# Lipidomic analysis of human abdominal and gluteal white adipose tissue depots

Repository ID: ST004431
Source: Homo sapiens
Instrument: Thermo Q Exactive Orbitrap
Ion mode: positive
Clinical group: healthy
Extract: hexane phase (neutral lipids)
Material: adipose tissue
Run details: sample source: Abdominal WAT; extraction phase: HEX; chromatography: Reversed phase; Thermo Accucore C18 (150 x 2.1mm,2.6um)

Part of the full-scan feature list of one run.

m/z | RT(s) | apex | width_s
969.8837 | 1605 | 1.2e6 | 22
856.7456 | 1605 | 4.9e5 | 305
855.8312 | 1605 | 4.8e5 | 16
1099.0770 | 1605 | 1.5e5 | 22
826.6992 | 1605 | 1.1e5 | 299
328.2486 | 1605 | 8.3e4 | 25
869.7578 | 1605 | 8.2e4 | 27
895.7733 | 1605 | 7.5e4 | 22
867.7435 | 1605 | 7.0e4 | 79
1009.9150 | 1608 | 5.5e5 | 16
1151.1062 | 1608 | 5.0e5 | 14
1173.0884 | 1608 | 2.3e5 | 19
894.8627 | 1608 | 1.6e5 | 16
585.5295 | 1608 | 6.5e4 | 25
948.9334 | 1611 | 1.3e6 | 16
1049.9466 | 1611 | 8.0e5 | 14
953.8884 | 1611 | 7.0e5 | 14
868.8504 | 1611 | 2.7e5 | 19
282.2796 | 1611 | 9.9e4 | 227
550.2187 | 1611 | 9.6e4 | 343
924.8027 | 1611 | 7.9e4 | 41
313.1438 | 1613 | 1.5e6 | 507
371.3162 | 1613 | 1.1e6 | 518
663.4546 | 1613 | 7.5e5 | 623
853.7268 | 1613 | 6.3e5 | 358
1125.0908 | 1613 | 4.6e5 | 14
1071.0065 | 1613 | 3.8e5 | 16
698.2560 | 1613 | 3.6e5 | 507
447.3475 | 1613 | 3.2e5 | 507
828.7147 | 1613 | 2.6e5 | 326
370.1289 | 1613 | 2.1e5 | 507
363.2533 | 1613 | 1.6e5 | 462
767.6967 | 1613 | 9.8e4 | 33
935.8062 | 1613 | 9.3e4 | 135
593.5994 | 1613 | 8.4e4 | 74
532.4404 | 1613 | 7.8e4 | 36
640.5872 | 1613 | 7.5e4 | 19
432.2814 | 1613 | 7.0e4 | 19
624.2372 | 1616 | 4.0e5 | 507
610.1852 | 1616 | 3.4e5 | 536
